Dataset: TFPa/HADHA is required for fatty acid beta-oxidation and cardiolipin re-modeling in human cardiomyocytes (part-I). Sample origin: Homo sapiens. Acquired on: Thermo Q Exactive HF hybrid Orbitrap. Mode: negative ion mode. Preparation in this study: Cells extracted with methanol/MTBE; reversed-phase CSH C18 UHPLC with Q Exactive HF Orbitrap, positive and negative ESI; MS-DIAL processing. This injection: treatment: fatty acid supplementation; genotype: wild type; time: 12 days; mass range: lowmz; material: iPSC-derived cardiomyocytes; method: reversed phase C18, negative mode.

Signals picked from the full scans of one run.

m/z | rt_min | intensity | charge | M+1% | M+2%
379.2517 | 3.10 | 8.6e5 | - | - | -
293.1761 | 3.10 | 8.0e5 | - | - | -
481.3308 | 3.10 | 6.5e5 | 1 | 39 | 54
220.0197 | 3.10 | 6.0e5 | - | - | -
402.3127 | 3.10 | 5.2e5 | - | - | -
319.2409 | 3.10 | 4.3e5 | - | - | -
508.3492 | 3.10 | 2.9e5 | - | - | -
114.3314 | 3.10 | 2.1e5 | - | - | -
671.5214 | 3.11 | 9.7e5 | 1 | 63 | -
101.9325 | 3.11 | 9.0e5 | - | - | -
341.2227 | 3.11 | 8.8e5 | - | - | -
277.5317 | 3.11 | 6.4e5 | - | - | -
311.1686 | 3.11 | 6.2e5 | - | - | -
441.2534 | 3.11 | 4.5e5 | - | - | -
383.1896 | 3.11 | 4.2e5 | - | - | -
343.2195 | 3.11 | 3.2e5 | - | - | -
687.5781 | 3.11 | 2.9e5 | - | - | -
729.6265 | 3.11 | 2.0e5 | - | - | -
665.5045 | 3.11 | 1.6e5 | - | - | -
289.1770 | 3.11 | 7.5e5 | - | - | -
156.9800 | 3.11 | 5.4e5 | - | - | -
304.2466 | 3.11 | 4.3e5 | - | - | -
439.2834 | 3.11 | 4.2e5 | - | - | -
100.9343 | 3.11 | 1.7e5 | - | - | -
434.3381 | 3.11 | 1.6e5 | - | - | -
222.0169 | 3.11 | 1.5e5 | - | - | -
114.9329 | 3.12 | 1.5e5 | - | - | -
294.1791 | 3.12 | 1.4e5 | - | - | -
359.2957 | 3.13 | 5.6e5 | - | - | -
423.2263 | 3.13 | 4.1e5 | - | - | -
159.9779 | 3.13 | 3.9e5 | - | - | -
102.9307 | 3.13 | 2.8e5 | - | - | -
106.0398 | 3.14 | 5.8e5 | - | - | -
119.0239 | 3.14 | 3.2e5 | - | - | -
145.0508 | 3.14 | 1.8e5 | - | - | -
134.8935 | 3.15 | 2.5e5 | - | - | -
212.0546 | 3.15 | 2.4e5 | - | - | -
107.0238 | 3.15 | 1.7e5 | - | - | -
246.9811 | 3.17 | 1.7e5 | - | - | -
121.9428 | 3.18 | 1.8e5 | - | - | -
